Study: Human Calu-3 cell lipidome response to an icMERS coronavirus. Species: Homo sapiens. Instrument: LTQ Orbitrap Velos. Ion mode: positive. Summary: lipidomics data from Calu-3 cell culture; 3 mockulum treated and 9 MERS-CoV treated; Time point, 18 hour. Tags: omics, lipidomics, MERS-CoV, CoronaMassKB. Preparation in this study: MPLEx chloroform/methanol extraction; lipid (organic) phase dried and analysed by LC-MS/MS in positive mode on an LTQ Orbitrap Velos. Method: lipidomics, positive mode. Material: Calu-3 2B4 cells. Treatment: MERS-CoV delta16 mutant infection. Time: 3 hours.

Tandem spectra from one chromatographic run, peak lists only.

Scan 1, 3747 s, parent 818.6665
	184.0731; 100
	185.0766; 25
	186.0774; 12
	818.6583; 3

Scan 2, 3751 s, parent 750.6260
	124.9996; 3
	146.9812; 2
	184.0731; 100
	185.0766; 25
	186.0774; 10
	371.0463; 39
	372.0493; 14
	626.5840; 5

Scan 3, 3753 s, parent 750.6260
	183.9901; 100
	184.9570; 32
	185.9802; 10
	361.2309; 4
	364.2497; 24
	371.0155; 77
	372.0143; 28
	373.0450; 2
	387.2593; 9
	390.2775; 14
	392.2452; 5
	609.5811; 6
	626.6620; 15
	707.6114; 6
	732.5540; 9

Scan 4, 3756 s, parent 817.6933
	183.9969; 100
	184.9991; 21
	186.0545; 4
	654.5554; 4
	655.7044; 29
	799.8046; 10

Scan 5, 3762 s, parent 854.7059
	120.9657; 2
	125.0000; 2
	162.9553; 3
	164.0087; 2
	184.0731; 100
	185.0766; 5
	186.0772; 4
	207.9977; 3
	655.5668; 2
	671.6161; 3
	795.6111; 3
	811.5646; 3

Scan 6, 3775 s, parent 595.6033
	310.3456; 100
	311.3146; 55
	312.3117; 8
	327.3535; 15
	328.3668; 28
	329.3590; 13
	576.6874; 5
	577.6684; 14

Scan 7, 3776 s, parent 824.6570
	183.9882; 67
	683.6965; 100
	764.6747; 8
	765.6406; 18

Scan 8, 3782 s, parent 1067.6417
	787.3310; 14
	843.3923; 74
	899.4551; 94
	955.5175; 100
	1011.5798; 20

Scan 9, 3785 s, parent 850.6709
	124.9997; 2
	184.0732; 51
	850.6728; 100

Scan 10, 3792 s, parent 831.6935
	184.0134; 20
	185.0061; 3
	385.3188; 21
	448.3965; 100
	633.6828; 3
	691.6855; 3
	789.6871; 5
	814.7249; 22

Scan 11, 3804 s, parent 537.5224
	99.0486; 9
	113.1182; 12
	123.1049; 6
	125.1558; 3
	127.0118; 12
	137.0604; 7
	141.0690; 19
	151.1747; 3
	155.1082; 21
	165.1801; 4
	169.0946; 16
	179.2000; 2
	183.1231; 11
	193.2126; 3
	221.2377; 2
	225.2616; 36
	239.2853; 13
	257.2116; 7
	263.2642; 30
	281.2278; 100
	282.1367; 3
	297.3600; 37
	519.5768; 8
	520.3322; 9

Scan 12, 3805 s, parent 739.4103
	339.9930; 27
	347.3604; 29
	364.0391; 3
	365.3738; 100
	592.7336; 14
	593.7719; 4
	614.6989; 10
	615.7229; 2
	618.6671; 13
	619.6395; 7
	640.7423; 9
	641.6797; 6
	720.7082; 6
	721.7656; 12
	722.4423; 37

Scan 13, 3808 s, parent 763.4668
	183.9638; 41
	184.9797; 6
	186.0039; 2
	282.1212; 3
	283.0284; 6
	284.0167; 4
	285.0460; 2
	321.9777; 19
	389.4012; 43
	407.4029; 100
	431.0661; 3
	432.1971; 3
	433.0976; 2
	434.1594; 2
	505.2261; 2
	506.1628; 7
	507.1537; 5
	508.1339; 6
	578.6920; 3
	617.6837; 3
	620.7434; 2
	621.6556; 10
	622.6633; 6
	639.6141; 5
	665.7111; 5
	744.8429; 4
	746.3141; 30

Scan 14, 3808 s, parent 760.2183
	147.0657; 4
	149.0446; 11
	184.0730; 100
	221.0841; 9
	223.0785; 3
	225.0425; 4
	281.0508; 15
	282.0506; 6
	283.0484; 7
	299.0611; 11
	300.0621; 4
	301.0585; 5
	339.2890; 20
	340.2922; 20
	341.0179; 7
	342.0179; 4
	343.0145; 7
	355.0699; 7
	356.0695; 3
	357.0667; 6
	359.0285; 6
	360.0278; 3
	361.0270; 4
	364.2599; 3
	367.3202; 15
	368.3237; 16
	392.2908; 2
	393.2994; 3
	395.3510; 11
	396.3553; 17
	415.0363; 6
	416.0383; 5
	417.0348; 9
	429.0887; 3
	430.0862; 2
	431.0881; 4

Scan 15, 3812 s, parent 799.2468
	183.9811; 100
	184.9933; 7
	422.3469; 2
	591.7836; 3
	593.5969; 3
	616.8316; 3
	618.7805; 2
	657.7209; 13
	658.7335; 9
	738.5942; 11
	739.6525; 87
	740.6920; 13
	741.6226; 2
	755.6595; 5
	780.9178; 7
	781.7639; 8

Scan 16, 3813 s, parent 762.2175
	184.0215; 69
	185.0251; 11
	281.0392; 22
	282.0355; 18
	283.0717; 29
	284.1186; 10
	285.0690; 6
	299.1814; 5
	300.2143; 4
	301.0684; 7
	341.2830; 3
	342.1799; 3
	343.0627; 5
	344.1337; 4
	345.0483; 3
	356.1575; 3
	357.1019; 6
	359.1784; 3
	393.4799; 3
	417.1487; 3
	421.4300; 4
	429.2191; 5
	430.1690; 8
	431.1493; 25
	432.1349; 13
	433.1635; 13
	503.3323; 6
	504.2438; 10
	505.1815; 37
	506.1680; 28
	507.1944; 41
	619.7889; 11
	620.6984; 100
	621.7414; 30
	743.7836; 5
	745.3686; 5

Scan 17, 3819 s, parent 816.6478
	183.9958; 100
	184.9971; 16
	377.4027; 2
	758.6365; 4
	759.6937; 4
	799.8547; 4

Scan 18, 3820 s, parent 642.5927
	103.9640; 5
	125.9029; 6
	177.9436; 4
	239.7951; 4
	267.2872; 5
	278.2843; 14
	285.2951; 6
	292.2961; 5
	321.1459; 6
	383.3190; 7
	622.5944; 6
	624.6190; 100

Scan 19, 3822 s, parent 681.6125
	267.2750; 3
	273.7294; 4
	283.2930; 6
	323.3986; 4
	341.3730; 27
	379.0345; 4
	395.4807; 4
	415.4758; 6
	417.2800; 3
	426.5078; 3
	439.5238; 3
	441.7665; 6
	471.6817; 3
	478.5768; 3
	507.1971; 3
	509.4763; 5
	535.7045; 12
	536.3761; 4
	537.6998; 7
	557.7263; 7
	558.6082; 5
	561.6812; 8
	583.7155; 13
	607.7678; 5
	609.0387; 4
	610.3544; 3
	621.2958; 9
	622.3713; 5
	623.5850; 21
	625.5456; 25
	639.6466; 5
	645.7689; 6
	650.5783; 4
	663.7356; 100
	664.6949; 17
	673.2345; 6

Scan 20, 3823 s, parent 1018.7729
	244.1467; 11
	338.2497; 16
	406.2639; 25
	407.1673; 15
	414.2907; 20
	472.1746; 37
	506.5844; 10
	531.5944; 11
	532.4559; 10
	598.5607; 11
	665.9282; 12
	676.7325; 62
	706.5117; 10
	751.2114; 10
	804.4984; 9
	813.5986; 9
	818.6100; 15
	822.5836; 10
	824.8182; 10
	825.7059; 12
	836.7421; 20
	838.7968; 33
	856.6906; 44
	858.6235; 22
	878.8202; 53
	883.6618; 26
	887.6411; 17
	888.6293; 22
	912.5106; 10
	920.6926; 10
	933.3773; 16
	942.7770; 13
	958.4813; 28
	959.4214; 12
	960.8069; 23
	1000.8354; 100

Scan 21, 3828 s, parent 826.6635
	183.9938; 100
	627.7040; 14
	633.8051; 3
	634.8285; 3
	644.7602; 16
	645.7596; 51
	646.7520; 92
	647.7084; 6
	648.7240; 10
	662.7208; 6
	663.7683; 19
	664.7714; 41
	685.7054; 38
	725.6588; 6
	766.6905; 14
	767.7050; 34
	783.6945; 2
	808.8653; 3

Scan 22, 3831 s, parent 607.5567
	134.9908; 3
	247.2349; 3
	248.2617; 3
	265.2190; 18
	266.2056; 13
	267.1978; 9
	268.2307; 14
	269.2796; 8
	283.1970; 3
	286.3469; 3
	309.2987; 26
	310.2885; 4
	321.3534; 2
	322.3416; 5
	323.3112; 26
	324.2448; 3
	327.3262; 6
	339.2692; 24
	341.3281; 10
	342.3094; 3
	343.3003; 2
	361.3697; 2
	379.4399; 6
	495.2508; 3
	533.6343; 5
	551.3173; 36
	588.7309; 12
	589.6501; 100
	590.6562; 2

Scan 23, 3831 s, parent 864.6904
	124.9997; 2
	146.9816; 4
	184.0731; 25
	484.3236; 1
	498.3399; 1
	659.5944; 1
	681.6463; 1
	684.6276; 1
	702.6349; 2
	864.6884; 100

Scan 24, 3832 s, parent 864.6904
	183.9657; 10
	681.6313; 15
	723.6944; 8
	782.7166; 3
	804.7552; 8
	805.6401; 100

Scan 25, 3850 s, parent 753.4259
	340.0003; 22
	361.3749; 35
	379.3897; 100
	392.3560; 3
	393.2981; 2
	734.8687; 4
	736.2946; 38

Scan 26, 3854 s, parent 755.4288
	207.2203; 2
	209.2511; 3
	263.3114; 2
	265.2526; 5
	340.1088; 12
	341.1310; 6
	342.0758; 14
	361.4188; 28
	378.7383; 7
	379.4468; 100
	380.3843; 65
	381.3866; 70
	392.4053; 5
	695.6913; 2
	696.5143; 3
	711.6712; 3
	736.3457; 4
	737.6904; 24
	738.4969; 60

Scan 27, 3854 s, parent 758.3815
	95.0851; 4
	97.1012; 4
	109.1008; 4
	121.1011; 3
	124.9994; 2
	135.1168; 3
	149.1322; 3
	184.0731; 100
	266.2850; 2
	281.0532; 2
	293.2816; 3
	294.3148; 5
	313.2737; 3
	322.3469; 5
	339.2890; 55
	364.2610; 6
	367.3203; 51
	369.3372; 3
	392.2907; 8
	395.3515; 32
	420.3239; 7
	758.3827; 21

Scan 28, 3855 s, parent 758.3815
	184.0686; 19
	281.0472; 5
	364.3209; 59
	367.3757; 24
	390.4149; 8
	392.3757; 92
	395.4312; 20
	420.4188; 100
	429.2606; 5
	446.5108; 5
	448.4953; 4
	503.1049; 5
	617.7770; 3
	740.0921; 6
	740.7363; 39

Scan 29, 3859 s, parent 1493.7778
	391.2800; 18
	617.7580; 44
	628.6523; 51
	719.7233; 95
	734.6102; 26
	746.8113; 52
	748.8224; 31
	749.7405; 49
	760.6013; 28
	775.7744; 45
	779.8353; 44
	830.7635; 36
	868.4589; 27
	874.0205; 34
	874.6321; 51
	875.7147; 22
	877.6791; 48
	879.8381; 31
	891.5491; 42
	895.5905; 68
	902.5695; 18
	929.7731; 22
	944.9302; 31
	946.9301; 37
	1065.0238; 22
	1138.5195; 32
	1145.0325; 26
	1212.8551; 100
	1237.7932; 39
	1275.5907; 48
	1305.3899; 19
	1391.7788; 32
	1399.1971; 35
	1433.2141; 30
	1434.2238; 22
	1475.6382; 84

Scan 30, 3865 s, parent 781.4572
	184.0777; 6
	362.4229; 5
	389.4600; 6
	390.3316; 7
	392.2731; 22
	393.3055; 10
	414.3170; 5
	415.3303; 2
	420.3137; 17
	421.4114; 10
	442.3543; 5
	597.6048; 4
	617.7337; 3
	639.6918; 31
	640.6618; 100
	654.7095; 3
	655.8271; 10
	656.6769; 82
	657.6542; 19
	661.7214; 5
	683.6570; 31
	721.5186; 29
	722.5700; 24
	737.5595; 84
	738.6238; 52
	762.7461; 5
	763.6671; 12
	764.6532; 4

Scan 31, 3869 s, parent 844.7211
	183.9761; 23
	185.0442; 5
	186.0673; 3
	659.6487; 41
	682.7425; 100
	784.8074; 2
	785.6194; 7
	826.8135; 9

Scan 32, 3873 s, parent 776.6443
	184.0089; 100
	184.9905; 20
	185.9997; 8
	371.0703; 69
	385.3167; 6
	387.3610; 2
	390.3567; 6
	392.3387; 21
	577.6245; 7
	591.6536; 23
	634.9470; 3
	635.7415; 37
	652.7142; 8
	733.6937; 4
	758.8719; 9
	759.6024; 2

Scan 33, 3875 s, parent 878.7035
	184.0734; 16
	185.0770; 1
	878.7056; 100

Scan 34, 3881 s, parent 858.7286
	183.9396; 27
	185.0942; 3
	385.3174; 7
	465.2710; 4
	474.4606; 33
	480.0989; 3
	483.3344; 3
	496.3926; 9
	542.6179; 2
	659.6446; 12
	673.6834; 16
	674.4471; 3
	675.5894; 2
	677.8482; 3
	678.8809; 2
	695.7889; 4
	696.8542; 4
	717.7057; 21
	718.7075; 3
	735.6113; 12
	760.6376; 3
	770.6791; 3
	771.6555; 8
	793.6666; 2
	798.7999; 6
	799.6734; 11
	800.6704; 3
	812.9396; 2
	814.6994; 4
	815.6458; 100
	816.6421; 14
	840.7933; 31
	841.8347; 7
	849.6097; 3
	850.4396; 3

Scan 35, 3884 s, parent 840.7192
	124.9997; 3
	146.9816; 6
	184.0731; 100
	207.9964; 3
	252.2684; 2
	253.2705; 3
	264.2681; 12
	265.2717; 12
	266.2746; 3
	280.2994; 16
	281.3030; 14
	282.3063; 3
	292.2996; 71
	293.3029; 69
	294.3063; 23
	310.3106; 4
	311.3121; 4
	648.6479; 4
	656.6227; 5
	657.6295; 14
	659.6517; 4
	660.6562; 15
	662.6718; 9
	678.6660; 4
	781.6217; 8

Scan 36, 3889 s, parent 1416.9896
	296.1692; 26
	587.6222; 60
	615.2667; 39
	641.4736; 62
	752.6332; 28
	787.8873; 35
	804.7151; 35
	810.8511; 27
	815.3688; 28
	822.8837; 35
	827.5988; 21
	837.8795; 52
	846.8740; 29
	850.6335; 28
	851.7134; 31
	852.8243; 50
	905.8257; 49
	924.6548; 42
	964.6752; 90
	967.8047; 50
	1024.7963; 43
	1048.7129; 36
	1076.5916; 28
	1077.8242; 29
	1141.3920; 25
	1267.1578; 34
	1312.3138; 22
	1315.2258; 62
	1342.1791; 39
	1355.3497; 63
	1357.2212; 55
	1373.3550; 100
	1380.2212; 32
	1381.4656; 23
	1385.1506; 39
	1398.8444; 85

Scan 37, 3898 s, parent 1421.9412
	95.0852; 5
	109.1009; 3
	121.1012; 3
	123.1166; 2
	135.1167; 4
	176.9922; 4
	195.0027; 3
	237.2212; 5
	256.9585; 12
	263.2369; 3
	265.2530; 3
	274.9692; 100
	547.4712; 17
	549.4891; 2
	573.4870; 27
	575.5027; 28
	599.5015; 2
	601.5184; 18

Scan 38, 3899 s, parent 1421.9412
	547.5685; 21
	549.5322; 2
	573.5587; 32
	575.5771; 30
	599.5958; 3
	601.6005; 18
	803.5802; 4
	821.5084; 59
	823.5083; 6
	829.6042; 5
	831.6001; 5
	847.4962; 100
	849.5052; 98
	857.4865; 3
	873.5439; 7
	875.5216; 73

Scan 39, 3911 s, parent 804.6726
	183.9400; 100
	184.9173; 19
	185.9413; 4
	680.7457; 5

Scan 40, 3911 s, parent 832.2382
	147.0655; 10
	149.0447; 30
	167.0555; 3
	184.0731; 27
	185.0769; 4
	207.0321; 6
	221.0841; 47
	225.0427; 16
	239.0947; 14
	266.9987; 11
	281.0509; 46
	285.0094; 20
	295.1027; 2
	299.0615; 31
	326.9657; 6
	341.0174; 26
	344.9763; 7
	355.0697; 100
	359.0283; 17
	400.9839; 12
	415.0365; 22
	418.9940; 4
	429.0881; 6
	489.0546; 2
